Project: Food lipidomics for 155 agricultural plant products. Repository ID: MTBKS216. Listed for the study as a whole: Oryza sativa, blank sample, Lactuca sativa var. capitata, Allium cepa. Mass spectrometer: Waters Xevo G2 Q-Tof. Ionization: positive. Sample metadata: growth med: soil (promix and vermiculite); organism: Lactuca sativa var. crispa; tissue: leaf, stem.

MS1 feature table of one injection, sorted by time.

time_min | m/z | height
9.21 | 749.618 | 6.0e2
9.21 | 1122.917 | 5.5e2
9.21 | 680.638 | 5.5e2
9.21 | 1019.867 | 5.3e2
9.21 | 981.858 | 4.9e2
9.22 | 1021.868 | 1.0e3
9.22 | 692.611 | 6.7e2
9.22 | 697.484 | 4.9e2
9.22 | 1063.895 | 4.9e2
9.23 | 997.808 | 1.2e3
9.23 | 690.513 | 1.0e3
9.23 | 749.604 | 6.4e2
9.23 | 1108.932 | 6.2e2
9.23 | 183.149 | 5.0e2
9.23 | 392.284 | 4.3e2
9.24 | 1083.720 | 1.4e3
9.24 | 429.375 | 5.8e2
9.24 | 1050.856 | 4.5e2
9.24 | 852.789 | 4.3e2
9.24 | 853.802 | 4.0e2
9.24 | 427.373 | 3.9e2
9.24 | 1048.865 | 3.8e2
9.24 | 125.109 | 3.7e2
9.25 | 1108.908 | 5.2e2
9.25 | 169.132 | 5.2e2
9.25 | 893.549 | 4.8e2
9.25 | 1122.938 | 4.6e2
9.25 | 780.567 | 4.3e2
9.25 | 1289.098 | 3.9e2
9.26 | 537.438 | 8.1e2
9.26 | 190.959 | 7.0e2
9.26 | 878.816 | 7.0e2
9.27 | 692.638 | 7.9e2
9.27 | 715.515 | 4.7e2
9.27 | 1062.913 | 4.6e2
9.27 | 693.631 | 4.3e2
9.27 | 395.369 | 3.8e2
9.27 | 1081.748 | 3.7e2
9.27 | 279.163 | 3.3e2
9.28 | 998.795 | 6.9e2
9.28 | 878.830 | 5.2e2
9.28 | 691.522 | 5.0e2
9.28 | 1062.866 | 4.2e2
9.28 | 976.822 | 4.1e2
9.29 | 1018.855 | 6.7e2
9.29 | 996.854 | 6.0e2
9.29 | 621.652 | 5.7e2
9.29 | 728.735 | 3.7e2
9.29 | 167.035 | 3.5e2
9.29 | 706.642 | 3.5e2
9.29 | 129.101 | 3.1e2
9.30 | 872.575 | 6.8e2
9.30 | 536.425 | 4.9e2
9.31 | 1084.736 | 7.7e2
9.33 | 778.759 | 6.4e2
9.33 | 445.366 | 5.2e2
9.33 | 779.777 | 4.2e2
9.34 | 779.764 | 5.7e2
9.34 | 147.934 | 5.2e2
9.34 | 875.740 | 3.7e2
9.34 | 1249.096 | 3.7e2
9.36 | 690.506 | 1.5e3
9.36 | 391.286 | 1.2e3
9.36 | 682.650 | 1.1e3
9.36 | 880.818 | 1.1e3
9.36 | 712.487 | 9.2e2
9.36 | 872.564 | 8.7e2
9.36 | 1330.231 | 6.0e2
9.36 | 716.513 | 4.1e2
9.36 | 171.153 | 3.7e2
9.37 | 169.136 | 5.8e2
9.37 | 876.772 | 4.1e2
9.37 | 1082.700 | 5.4e2
9.37 | 781.573 | 4.0e2
9.37 | 1291.122 | 4.0e2
9.38 | 1347.257 | 5.7e2
9.38 | 1331.263 | 5.0e2
9.38 | 780.542 | 4.8e2
9.38 | 1022.887 | 4.3e2
9.38 | 183.146 | 3.3e2
9.38 | 714.504 | 1.3e3
9.38 | 904.826 | 9.6e2
9.38 | 717.431 | 6.2e2
9.38 | 1362.269 | 5.7e2
9.38 | 683.642 | 4.4e2
9.38 | 149.925 | 3.5e2
9.39 | 905.843 | 3.9e2
9.39 | 1349.289 | 3.7e2
9.39 | 391.289 | 1.1e3
9.39 | 736.688 | 4.4e2
9.39 | 118.086 | 3.8e2
9.40 | 1359.254 | 7.8e2
9.40 | 713.501 | 5.7e2
9.40 | 1292.132 | 4.5e2
9.40 | 780.557 | 4.2e2
9.40 | 696.657 | 1.0e3
9.40 | 735.669 | 8.1e2
9.40 | 183.150 | 4.3e2
9.40 | 169.133 | 4.3e2
9.40 | 894.527 | 3.3e2
9.41 | 695.470 | 5.8e2
9.41 | 677.606 | 3.4e2
9.41 | 1020.872 | 3.2e2
9.41 | 1360.268 | 5.2e2
9.41 | 139.123 | 5.0e2
9.41 | 991.919 | 4.9e2
9.41 | 778.771 | 4.7e2
9.41 | 759.556 | 4.0e2
9.41 | 1347.276 | 3.7e2
9.41 | 398.385 | 1.1e3
9.41 | 190.960 | 8.2e2
9.41 | 188.957 | 8.1e2
9.41 | 991.936 | 7.4e2
9.41 | 171.149 | 5.1e2
9.41 | 392.292 | 3.6e2
9.41 | 645.651 | 3.4e2
9.41 | 1018.854 | 3.4e2
9.42 | 147.932 | 1.0e3
9.42 | 1034.883 | 4.7e2
9.42 | 691.498 | 3.9e2
9.42 | 125.102 | 3.3e2
9.42 | 1006.901 | 1.2e3
9.42 | 575.497 | 4.6e2
9.42 | 907.522 | 4.0e2
9.42 | 735.685 | 3.9e2
9.42 | 129.104 | 3.2e2
9.43 | 723.671 | 4.0e2
9.43 | 782.548 | 3.6e2
9.43 | 873.576 | 6.8e2
9.43 | 688.485 | 6.4e2
9.43 | 894.547 | 6.4e2
9.44 | 715.493 | 4.5e2
9.44 | 756.545 | 3.6e2
9.44 | 190.955 | 8.3e2
9.44 | 904.844 | 4.3e2
9.44 | 905.820 | 4.1e2
9.45 | 169.133 | 5.2e2
9.45 | 279.149 | 4.8e2
9.45 | 1249.079 | 3.5e2
9.46 | 183.152 | 3.9e2
9.46 | 719.429 | 3.7e2
9.46 | 713.492 | 6.1e2
9.46 | 719.458 | 5.4e2
9.46 | 171.154 | 3.5e2
9.47 | 784.566 | 5.0e2
9.47 | 859.798 | 4.8e2
9.47 | 780.558 | 4.6e2
9.47 | 778.541 | 4.1e2
9.47 | 758.589 | 4.1e2
9.47 | 757.558 | 3.8e2
9.47 | 1007.892 | 7.4e2
9.47 | 893.536 | 6.9e2
9.47 | 207.159 | 5.2e2
9.48 | 992.827 | 1.2e3
9.48 | 820.782 | 5.8e2
9.48 | 715.497 | 4.9e2
9.48 | 691.512 | 4.5e2
9.48 | 930.836 | 3.2e2
9.48 | 831.793 | 1.3e3
9.48 | 990.932 | 8.6e2
9.48 | 782.579 | 3.3e2
9.48 | 536.440 | 6.2e2
9.48 | 909.646 | 4.5e2
9.48 | 907.640 | 4.2e2
9.48 | 410.391 | 4.2e2
9.48 | 873.815 | 3.4e2
9.49 | 397.386 | 7.8e2
9.49 | 758.562 | 7.8e2
9.49 | 429.380 | 5.5e2
9.49 | 697.469 | 5.1e2
9.49 | 760.570 | 3.2e2
9.50 | 832.803 | 8.1e2
9.50 | 694.625 | 5.5e2
9.50 | 819.774 | 1.5e3
9.50 | 690.502 | 1.4e3
9.50 | 199.176 | 5.1e2
9.50 | 446.374 | 4.2e2
9.51 | 190.958 | 7.8e2
9.51 | 909.650 | 6.0e2
9.51 | 575.506 | 3.3e2
9.51 | 860.810 | 1.2e3
9.51 | 547.505 | 4.4e2
9.51 | 892.814 | 3.3e2
9.52 | 872.570 | 1.1e3
9.52 | 871.815 | 5.9e2
9.52 | 784.535 | 3.9e2
9.52 | 749.775 | 3.7e2
9.52 | 149.931 | 1.0e3
9.52 | 861.833 | 6.1e2
9.52 | 547.524 | 4.4e2
9.52 | 859.812 | 1.1e3
9.52 | 856.805 | 5.0e2
9.52 | 930.839 | 3.4e2
9.53 | 188.961 | 8.1e2
9.53 | 149.024 | 7.7e2
9.53 | 536.437 | 6.5e2
9.53 | 171.150 | 6.7e2
9.53 | 832.787 | 5.1e2
9.54 | 147.930 | 1.1e3
9.54 | 712.475 | 6.7e2
9.54 | 756.551 | 6.0e2
9.54 | 338.345 | 4.1e2
9.54 | 780.534 | 3.2e2
9.54 | 758.562 | 1.0e3
9.55 | 188.956 | 7.0e2
9.55 | 536.425 | 6.8e2
9.55 | 429.374 | 5.4e2
9.55 | 784.562 | 3.9e2
9.55 | 690.512 | 9.0e2
9.55 | 691.507 | 7.6e2
9.55 | 871.816 | 3.8e2
9.56 | 697.484 | 4.2e2
9.56 | 759.570 | 5.0e2
9.56 | 682.640 | 3.5e2
9.56 | 536.450 | 3.1e2
9.57 | 190.957 | 9.1e2
9.57 | 860.795 | 7.2e2
9.57 | 445.361 | 5.4e2
9.57 | 713.487 | 4.7e2
9.57 | 397.383 | 3.8e2
9.57 | 829.691 | 4.8e2
9.57 | 392.288 | 4.5e2
9.57 | 279.161 | 3.1e2
9.58 | 933.780 | 7.5e2
9.58 | 409.379 | 7.4e2
9.58 | 430.374 | 6.2e2
9.58 | 957.868 | 6.1e2
9.58 | 831.797 | 5.8e2
9.58 | 893.537 | 4.9e2
9.58 | 894.526 | 3.5e2
9.59 | 830.711 | 6.0e2
9.59 | 1062.933 | 5.1e2
9.59 | 392.282 | 4.4e2
9.59 | 575.509 | 3.1e2
9.60 | 1048.917 | 5.8e2
9.60 | 982.886 | 6.6e2
9.60 | 1008.918 | 4.8e2
9.61 | 536.437 | 7.0e2
9.61 | 758.560 | 5.2e2
9.61 | 1047.919 | 3.8e2
9.61 | 279.164 | 3.5e2
9.61 | 957.849 | 6.3e2
9.62 | 1007.910 | 1.3e3
9.62 | 898.841 | 4.1e2
9.62 | 782.558 | 3.8e2
9.62 | 715.520 | 3.6e2
9.62 | 170.128 | 9.4e2
9.62 | 830.724 | 8.6e2
9.62 | 748.598 | 5.2e2
9.62 | 934.783 | 4.2e2
9.62 | 1007.894 | 1.4e3
9.62 | 857.805 | 1.3e3
9.62 | 956.855 | 1.1e3
9.62 | 1062.900 | 9.1e2
9.62 | 183.150 | 6.3e2
9.63 | 147.933 | 9.4e2
9.63 | 933.792 | 4.2e2
9.63 | 697.483 | 3.8e2
9.63 | 149.022 | 6.4e2
9.63 | 897.839 | 4.2e2
9.63 | 688.694 | 4.1e2
9.63 | 1049.941 | 3.8e2
9.64 | 1318.140 | 5.0e2
9.64 | 690.504 | 1.3e3
9.64 | 695.468 | 6.1e2
9.64 | 829.712 | 4.8e2
9.64 | 719.459 | 3.7e2
9.65 | 883.832 | 7.8e2
9.65 | 715.504 | 7.1e2
9.65 | 169.132 | 4.9e2
9.65 | 1008.901 | 4.4e2
9.66 | 934.795 | 5.8e2
9.67 | 1026.807 | 4.6e2
9.67 | 1080.038 | 3.6e2
9.67 | 429.375 | 1.3e3
9.67 | 1112.723 | 9.0e2
9.67 | 129.103 | 5.4e2
9.67 | 1091.899 | 4.6e2
9.68 | 430.379 | 8.0e2
9.68 | 893.523 | 5.6e2
9.68 | 1050.882 | 5.1e2
9.68 | 1049.884 | 4.8e2
9.68 | 883.855 | 3.6e2
9.68 | 1072.984 | 3.5e2
9.69 | 882.825 | 1.5e3
9.69 | 1048.910 | 1.2e3
9.69 | 1025.829 | 1.2e3
9.69 | 1109.745 | 1.0e3
9.69 | 1110.742 | 8.9e2
9.69 | 747.629 | 7.2e2
9.69 | 884.825 | 6.5e2
9.69 | 1090.915 | 6.5e2
9.69 | 1073.003 | 4.8e2
9.69 | 1317.139 | 4.3e2
9.69 | 948.872 | 3.8e2
9.71 | 747.599 | 1.4e3
9.71 | 748.612 | 9.8e2
9.71 | 1136.967 | 5.5e2
9.71 | 1150.972 | 5.4e2
9.72 | 147.929 | 5.5e2
9.72 | 1046.866 | 4.0e2
9.72 | 199.168 | 3.3e2
9.73 | 1111.750 | 1.1e3
9.73 | 688.499 | 5.5e2
9.73 | 1319.151 | 5.3e2
9.73 | 1026.844 | 3.6e2
9.74 | 781.788 | 4.8e2
9.74 | 880.818 | 4.1e2
9.74 | 1021.768 | 3.8e2
9.74 | 392.287 | 3.1e2
9.75 | 882.840 | 7.1e2
9.75 | 279.158 | 4.1e2
9.75 | 1050.934 | 3.6e2
9.76 | 1046.902 | 7.4e2
9.76 | 715.520 | 4.2e2
9.76 | 425.797 | 3.7e2
9.77 | 1024.891 | 6.6e2
9.77 | 982.892 | 4.5e2
9.77 | 1035.929 | 4.2e2
9.77 | 782.576 | 4.2e2
9.77 | 832.791 | 3.9e2
9.78 | 1112.763 | 6.5e2
9.79 | 170.137 | 5.0e2
9.80 | 167.031 | 9.4e2
9.80 | 872.561 | 6.3e2
9.80 | 983.887 | 6.2e2
9.81 | 139.121 | 3.6e2
9.82 | 649.684 | 5.2e2
9.82 | 392.293 | 4.2e2
9.82 | 1319.174 | 4.2e2
9.82 | 806.810 | 6.1e2
9.82 | 1063.957 | 4.2e2
9.83 | 871.545 | 5.0e2
9.83 | 809.811 | 4.7e2
9.83 | 199.173 | 3.2e2
9.83 | 713.479 | 4.6e2
9.83 | 714.503 | 1.3e3
9.83 | 695.445 | 3.8e2
9.84 | 712.491 | 9.1e2
9.84 | 129.103 | 5.1e2
9.84 | 207.165 | 3.4e2
9.84 | 171.151 | 6.8e2
9.84 | 748.595 | 5.2e2
9.84 | 849.836 | 4.4e2
9.85 | 170.131 | 9.8e2
9.85 | 1075.010 | 3.3e2
9.85 | 695.469 | 4.3e2
9.85 | 792.787 | 3.1e2
9.86 | 667.718 | 8.4e2
9.86 | 183.149 | 4.5e2
9.86 | 758.569 | 4.0e2
9.86 | 666.718 | 1.0e3
9.86 | 893.537 | 5.5e2
9.87 | 190.959 | 1.1e3
9.87 | 782.560 | 3.9e2
9.87 | 688.482 | 3.8e2
9.87 | 139.122 | 3.6e2
9.87 | 1199.008 | 6.1e2
9.87 | 809.824 | 6.1e2
9.87 | 715.516 | 5.0e2
9.87 | 575.506 | 4.3e2
9.87 | 832.822 | 4.2e2
9.88 | 536.440 | 5.6e2
9.89 | 279.160 | 3.9e2
9.89 | 791.800 | 3.9e2
9.89 | 429.371 | 3.2e2
9.89 | 871.555 | 1.4e3
9.90 | 695.458 | 6.3e2
9.90 | 933.866 | 5.6e2
9.90 | 171.149 | 3.9e2
9.90 | 690.509 | 1.3e3
9.90 | 153.126 | 3.3e2
9.90 | 167.031 | 5.5e2
9.90 | 832.813 | 4.0e2
9.91 | 149.025 | 7.6e2
9.91 | 169.137 | 5.4e2
9.91 | 691.495 | 3.5e2
9.91 | 932.869 | 4.3e2
9.92 | 715.503 | 3.8e2
9.92 | 391.291 | 1.5e3
9.92 | 397.381 | 5.0e2
9.92 | 536.423 | 4.0e2
9.93 | 147.934 | 9.1e2
9.93 | 947.672 | 4.0e2
9.93 | 397.390 | 7.4e2
9.93 | 147.927 | 8.5e2
9.93 | 872.580 | 6.9e2
9.93 | 715.518 | 3.1e2
9.94 | 758.579 | 6.2e2
9.94 | 1321.226 | 3.2e2
9.94 | 429.383 | 4.2e2
9.95 | 949.688 | 5.7e2
9.95 | 241.202 | 4.1e2
9.96 | 690.502 | 1.3e3
9.96 | 716.511 | 3.4e2
9.96 | 782.584 | 6.8e2
9.96 | 900.846 | 6.2e2
9.96 | 892.543 | 3.5e2
9.96 | 130.052 | 3.4e2
9.97 | 397.380 | 4.1e2
